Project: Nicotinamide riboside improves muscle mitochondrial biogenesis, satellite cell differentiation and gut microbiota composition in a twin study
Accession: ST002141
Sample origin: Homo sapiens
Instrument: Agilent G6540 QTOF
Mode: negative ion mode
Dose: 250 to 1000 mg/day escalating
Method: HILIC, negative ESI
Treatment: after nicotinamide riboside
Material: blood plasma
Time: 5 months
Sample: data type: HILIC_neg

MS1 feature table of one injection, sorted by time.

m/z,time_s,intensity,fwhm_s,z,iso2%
651.004,448,8.2e2,8,-,-
358.993,448,1.1e3,7,-,-
677.004,448,8.6e2,16,-,-
535.000,448,8.5e2,6,-,-
294.991,448,8.4e2,6,-,-
119.036,449,1.1e3,3,-,-
358.997,449,1.0e3,10,-,-
386.990,449,9.6e2,10,-,-
226.993,450,1.0e3,26,-,-
368.991,450,8.5e2,5,-,-
452.992,450,8.3e2,10,-,-
450.989,450,1.1e3,5,-,-
356.995,450,1.1e3,29,-,-
584.995,450,9.6e2,65,-,-
336.991,450,9.5e2,36,-,-
342.986,450,9.1e2,12,-,-
438.999,451,1.1e3,19,-,-
669.010,451,8.6e2,9,-,-
453.000,453,8.6e2,6,-,-
246.961,453,7.9e2,4,-,-
274.993,455,1.0e3,17,-,-
434.991,455,8.4e2,10,-,-
160.842,455,1.1e3,8,-,-
422.990,455,9.8e2,7,-,-
650.994,456,8.5e2,7,-,-
755.000,456,7.9e2,13,-,-
408.990,457,8.8e2,12,-,-
709.003,457,8.0e2,16,-,-
547.000,457,8.0e2,27,-,-
448.996,458,9.1e2,16,-,-
324.995,459,1.0e3,7,-,-
347.002,459,1.0e3,3,-,-
350.993,459,1.1e3,43,-,-
268.988,459,9.7e2,23,-,-
536.999,459,7.9e2,28,-,-
294.985,460,1.1e3,29,-,-
707.001,460,8.5e2,12,-,-
368.993,460,8.3e2,17,-,-
490.999,461,1.0e3,7,-,-
600.991,461,9.0e2,7,-,-
452.993,461,8.4e2,7,-,-
488.992,461,8.1e2,4,-,-
344.998,461,1.0e3,7,-,-
518.997,461,9.5e2,6,-,-
548.996,461,9.1e2,19,-,-
506.988,461,8.4e2,7,-,-
580.996,461,8.0e2,10,-,-
291.007,463,8.6e2,6,-,-
522.996,463,8.5e2,24,-,-
300.993,463,8.0e2,32,-,-
438.995,463,1.0e3,33,-,-
244.986,463,8.9e2,8,-,-
559.000,463,8.3e2,18,-,-
452.998,463,8.1e2,5,-,-
644.995,463,8.0e2,13,-,-
352.992,464,8.3e2,7,-,-
590.995,464,8.2e2,9,-,-
326.991,464,1.2e3,69,-,-
391.002,464,8.2e2,7,-,-
527.000,466,8.2e2,4,-,-
268.984,466,8.4e2,2,-,-
406.996,466,8.2e2,7,-,-
358.995,467,8.4e2,10,-,-
314.992,468,8.1e2,3,-,-
244.989,469,1.1e3,11,-,-
470.994,469,9.8e2,13,-,-
562.997,469,8.0e2,18,-,-
340.998,470,8.8e2,7,-,-
422.999,470,8.4e2,7,-,-
318.986,471,9.9e2,23,-,-
408.993,471,9.3e2,41,-,-
388.996,472,1.1e3,10,-,-
450.998,472,9.1e2,7,-,-
400.994,472,8.8e2,18,-,-
416.997,472,8.2e2,33,-,-
440.995,473,9.9e2,33,-,-
530.999,473,8.7e2,14,-,-
514.998,473,8.4e2,18,-,-
644.996,474,8.0e2,5,-,-
452.994,474,8.0e2,22,-,-
550.992,474,8.5e2,10,-,-
697.001,474,8.0e2,24,-,-
450.991,475,9.4e2,13,-,-
464.999,475,8.4e2,32,-,-
336.859,475,8.4e2,3,-,-
356.997,476,9.2e2,3,-,-
494.993,476,8.4e2,5,-,-
516.998,476,8.3e2,23,-,-
572.995,476,8.3e2,20,-,-
687.000,477,9.7e2,31,-,-
505.002,477,8.8e2,6,-,-
502.994,477,8.3e2,20,-,-
546.992,477,8.1e2,2,-,-
358.994,477,8.2e2,3,-,-
432.995,478,1.1e3,25,-,-
482.997,478,8.0e2,17,-,-
226.996,478,1.1e3,9,-,-
418.996,478,8.7e2,42,-,-
522.993,478,8.0e2,17,-,-
376.989,479,1.2e3,31,-,-
456.993,479,1.0e3,25,-,-
465.003,479,8.9e2,7,-,-
408.997,480,9.3e2,7,-,-
530.998,480,9.0e2,13,-,-
455.000,480,8.1e2,7,-,-
218.988,480,9.1e2,12,-,-
268.987,481,9.8e2,17,-,-
308.997,481,9.6e2,25,-,-
423.003,481,8.7e2,10,-,-
499.000,481,8.3e2,12,-,-
555.000,481,8.1e2,31,-,-
346.993,481,8.0e2,6,-,-
472.995,481,9.5e2,39,-,-
549.001,481,9.3e2,12,-,-
490.994,481,9.0e2,42,-,-
466.998,481,8.7e2,21,-,-
435.000,482,1.0e3,9,-,-
420.998,482,8.6e2,12,-,-
474.996,482,8.5e2,11,-,-
507.001,482,8.5e2,7,-,-
685.000,483,8.0e2,4,-,-
356.993,484,8.2e2,13,-,-
256.986,485,8.2e2,18,-,-
134.866,486,1.1e3,12,-,-
542.992,486,8.7e2,9,-,-
418.990,486,8.2e2,6,-,-
318.985,487,8.6e2,8,-,-
160.842,489,1.0e3,10,-,-
162.839,489,8.7e2,7,-,-
547.001,491,8.2e2,15,-,-
391.001,491,9.1e2,15,-,-
376.988,492,1.0e3,15,-,-
306.998,492,9.2e2,19,-,-
392.994,492,8.1e2,16,-,-
318.988,493,9.8e2,9,-,-
576.998,493,9.6e2,9,-,-
218.990,493,8.9e2,12,-,-
356.997,494,9.4e2,15,-,-
218.988,494,8.8e2,24,-,-
314.989,495,9.7e2,27,-,-
244.986,495,9.3e2,28,-,-
336.992,495,8.2e2,32,-,-
466.994,497,9.7e2,6,-,-
180.989,497,8.4e2,11,-,-
314.992,499,8.0e2,4,-,-
394.991,499,8.9e2,7,-,-
406.997,499,8.0e2,7,-,-
454.999,500,8.2e2,23,-,-
537.001,501,9.2e2,2,-,-
390.995,501,8.9e2,4,-,-
552.989,502,9.1e2,7,-,-
540.994,502,8.0e2,12,-,-
113.989,502,7.9e2,19,-,-
324.992,503,9.8e2,41,-,-
296.996,503,8.4e2,15,-,-
318.982,503,9.0e2,7,-,-
554.997,503,8.9e2,10,-,-
582.998,503,8.1e2,23,-,-
498.996,503,8.1e2,22,-,-
514.997,503,7.9e2,20,-,-
458.990,504,9.0e2,19,-,-
294.986,504,8.4e2,26,-,-
341.002,505,9.1e2,8,-,-
450.999,505,8.1e2,5,-,-
368.988,505,8.0e2,6,-,-
412.997,505,9.1e2,5,-,-
466.997,505,8.4e2,14,-,-
382.998,505,8.1e2,10,-,-
488.995,506,8.9e2,12,-,-
396.999,506,8.4e2,8,-,-
391.000,506,8.3e2,5,-,-
418.995,507,1.1e3,6,-,-
631.002,507,8.1e2,26,-,-
470.996,507,7.9e2,11,-,-
344.985,508,1.0e3,3,-,-
226.994,509,8.8e2,14,-,-
486.996,509,8.4e2,12,-,-
605.003,509,8.0e2,13,-,-
440.995,510,9.8e2,26,-,-
523.001,510,8.9e2,10,-,-
398.995,511,8.0e2,13,-,-
520.996,511,7.9e2,34,-,-
348.992,511,9.3e2,7,-,-
268.985,513,8.6e2,5,-,-
403.002,513,8.4e2,6,-,-
719.001,513,8.1e2,11,-,-
300.995,514,1.0e3,10,-,-
406.994,514,8.7e2,23,-,-
473.000,515,8.3e2,24,-,-
408.993,516,1.0e3,13,-,-
318.989,516,8.9e2,7,-,-
218.990,516,8.1e2,14,-,-
250.996,516,8.1e2,21,-,-
434.995,516,9.7e2,9,-,-
308.998,517,1.0e3,31,-,-
426.990,517,8.9e2,11,-,-
454.995,517,8.3e2,3,-,-
244.988,518,1.0e3,19,-,-
645.000,519,8.7e2,7,-,-
458.994,519,8.6e2,9,-,-
568.999,519,8.4e2,6,-,-
514.996,519,9.0e2,7,-,-
368.990,519,8.5e2,10,-,-
400.989,519,8.5e2,10,-,-
318.986,519,8.1e2,10,-,-
259.000,519,8.0e2,15,-,-
382.996,519,7.9e2,4,-,-
402.995,519,7.9e2,18,-,-
729.002,520,8.3e2,15,-,-
388.999,520,8.0e2,18,-,-
422.998,521,8.1e2,16,-,-
262.994,522,8.1e2,9,-,-
438.997,524,1.0e3,24,-,-
534.997,524,8.2e2,35,-,-
384.996,524,8.0e2,10,-,-
472.993,525,8.9e2,18,-,-
504.998,525,9.1e2,21,-,-
494.996,526,8.2e2,6,-,-
356.995,527,1.0e3,27,-,-
226.995,527,8.9e2,12,-,-
400.991,527,8.5e2,15,-,-
540.992,527,8.4e2,18,-,-
404.997,527,8.0e2,9,-,-
218.990,528,8.0e2,11,-,-
218.989,529,8.8e2,64,-,-
562.996,529,8.8e2,25,-,-
422.995,529,8.7e2,18,-,-
444.990,529,8.2e2,13,-,-
418.996,529,1.0e3,4,-,-
356.992,529,8.5e2,6,-,-
392.990,529,8.4e2,5,-,-
420.996,530,9.4e2,19,-,-
441.000,530,9.7e2,4,-,-
390.998,530,8.1e2,21,-,-
318.982,531,1.0e3,12,-,-
524.994,531,9.4e2,28,-,-
415.002,531,9.3e2,8,-,-
319.000,531,8.4e2,9,-,-
456.995,532,8.9e2,15,-,-
470.997,532,8.4e2,9,-,-
368.991,532,8.2e2,9,-,-
297.000,532,8.0e2,5,-,-
434.993,533,8.6e2,9,-,-
628.998,533,9.0e2,16,-,-
458.994,534,8.4e2,6,-,-
312.991,534,8.2e2,6,-,-
516.993,535,9.0e2,5,-,-
416.993,535,8.7e2,19,-,-
454.993,535,8.2e2,7,-,-
418.990,536,8.7e2,9,-,-
719.004,536,8.4e2,9,-,-
450.993,536,1.0e3,24,-,-
503.000,536,8.3e2,12,-,-
326.990,537,1.2e3,62,-,-
350.992,537,1.0e3,31,-,-
426.988,537,8.3e2,11,-,-
490.994,538,8.4e2,26,-,-
322.995,538,8.2e2,12,-,-
342.993,539,8.0e2,4,-,-
346.995,539,8.0e2,8,-,-
432.996,540,1.0e3,29,-,-
244.990,541,8.7e2,13,-,-
440.997,541,8.7e2,14,-,-
1033.993,542,8.3e2,9,-,-
684.995,543,9.5e2,4,-,-
342.988,543,8.6e2,9,-,-
314.991,544,1.0e3,39,-,-
689.001,544,9.0e2,10,-,-
244.986,545,9.7e2,13,-,-
296.997,545,9.3e2,6,-,-
603.003,546,8.6e2,7,-,-
292.987,546,8.4e2,9,-,-
430.998,546,8.2e2,8,-,-
522.999,547,8.9e2,16,-,-
540.996,547,8.1e2,17,-,-
605.000,548,8.0e2,4,-,-
472.998,549,8.3e2,37,-,-
450.998,549,8.2e2,8,-,-
348.993,549,8.0e2,17,-,-
490.996,550,8.9e2,10,-,-
637.010,551,8.6e2,4,-,-
458.990,551,8.0e2,21,-,-
113.989,551,7.9e2,15,-,-
586.998,552,1.0e3,10,-,-
308.998,552,9.5e2,20,-,-
470.998,552,9.4e2,19,-,-
636.997,552,8.3e2,19,-,-
418.995,552,8.2e2,16,-,-
423.002,553,8.6e2,12,-,-
482.993,553,8.4e2,9,-,-
338.996,556,8.9e2,4,-,-
440.998,556,8.0e2,4,-,-
368.991,557,1.0e3,26,-,-
534.989,557,9.5e2,9,-,-
422.994,557,8.4e2,7,-,-
356.995,557,1.1e3,39,-,-
470.988,557,9.9e2,7,-,-
484.996,557,8.8e2,12,-,-
390.995,557,8.5e2,9,-,-
488.998,558,1.0e3,21,-,-
416.995,558,8.5e2,4,-,-
452.996,558,9.5e2,19,-,-
527.002,558,8.3e2,4,-,-
450.988,559,9.9e2,6,-,-
520.995,559,9.2e2,6,-,-
396.993,559,8.3e2,12,-,-
276.993,560,1.2e3,57,-,-
388.993,560,9.2e2,26,-,-
308.994,560,8.4e2,6,-,-
498.999,560,8.3e2,25,-,-
324.993,560,1.2e3,19,-,-
406.994,560,8.8e2,12,-,-
417.000,561,1.1e3,28,-,-
294.984,561,9.2e2,39,-,-
378.997,561,8.6e2,22,-,-
420.996,562,8.0e2,27,-,-
448.998,562,9.2e2,4,-,-
400.997,563,9.3e2,7,-,-
396.998,565,9.7e2,2,-,-
432.997,565,7.9e2,17,-,-
226.995,565,9.6e2,9,-,-
300.993,566,1.2e3,20,-,-
338.994,566,8.5e2,15,-,-
368.997,567,9.2e2,4,-,-
540.992,568,8.6e2,24,-,-
500.995,568,8.2e2,4,-,-
306.996,569,8.2e2,24,-,-
665.007,569,9.1e2,8,-,-
262.994,569,8.7e2,18,-,-
490.995,569,8.1e2,26,-,-
648.993,569,8.0e2,9,-,-
538.995,569,8.0e2,15,-,-
522.994,570,8.8e2,15,-,-
350.993,571,1.1e3,21,-,-
515.002,571,8.0e2,20,-,-
244.987,572,1.2e3,26,-,-
440.997,573,9.1e2,14,-,-
468.993,573,9.0e2,29,-,-
682.992,573,9.1e2,9,-,-
839.011,573,7.9e2,18,-,-
729.007,574,8.6e2,7,-,-
228.991,574,7.9e2,7,-,-
551.005,575,8.0e2,4,-,-
336.993,576,8.9e2,14,-,-
318.985,576,1.0e3,9,-,-
601.000,576,9.6e2,17,-,-
322.996,576,8.5e2,9,-,-
619.004,577,9.2e2,27,-,-
684.997,577,8.5e2,41,-,-
434.994,577,9.3e2,6,-,-
482.992,577,8.0e2,10,-,-
745.001,579,8.1e2,13,-,-
478.995,579,8.1e2,6,-,-
664.997,579,8.0e2,20,-,-
435.000,579,9.3e2,2,-,-
119.036,580,1.2e3,7,-,-
346.994,580,9.6e2,27,-,-
500.991,580,8.7e2,9,-,-
506.996,580,8.9e2,29,-,-
338.992,580,8.3e2,4,-,-
510.996,580,8.0e2,7,-,-
438.999,581,9.6e2,19,-,-
244.985,582,1.0e3,5,-,-
390.999,582,9.6e2,39,-,-
286.993,582,9.5e2,6,-,-
450.989,582,9.1e2,12,-,-
354.994,582,8.1e2,33,-,-
356.997,583,9.9e2,4,-,-
458.990,583,8.7e2,28,-,-
516.996,583,8.2e2,26,-,-
412.992,583,8.1e2,7,-,-
434.991,584,9.2e2,6,-,-
540.996,585,8.7e2,6,-,-
440.995,585,8.3e2,15,-,-
296.998,587,8.0e2,24,-,-
350.993,587,1.1e3,12,-,-
324.992,587,9.5e2,38,-,-
92.007,587,8.4e2,11,-,-
438.995,588,9.3e2,13,-,-
276.994,588,9.3e2,12,-,-
454.999,589,8.1e2,30,-,-
318.988,590,9.0e2,9,-,-
418.992,590,9.4e2,19,-,-
468.997,590,8.1e2,7,-,-
633.005,591,8.3e2,13,-,-
408.994,593,1.0e3,100,-,-
407.000,593,9.9e2,4,-,-
372.995,593,9.2e2,4,-,-
538.996,594,8.9e2,15,-,-
376.987,595,1.1e3,10,-,-
467.002,595,9.7e2,8,-,-
601.002,595,8.4e2,12,-,-
701.007,596,8.0e2,9,-,-
565.000,596,8.0e2,23,-,-
358.991,596,9.4e2,17,-,-
386.991,597,8.2e2,17,-,-
376.993,597,8.1e2,16,-,-
374.990,598,1.1e3,32,-,-
1033.991,598,1.2e3,10,-,-
437.002,598,9.4e2,9,-,-
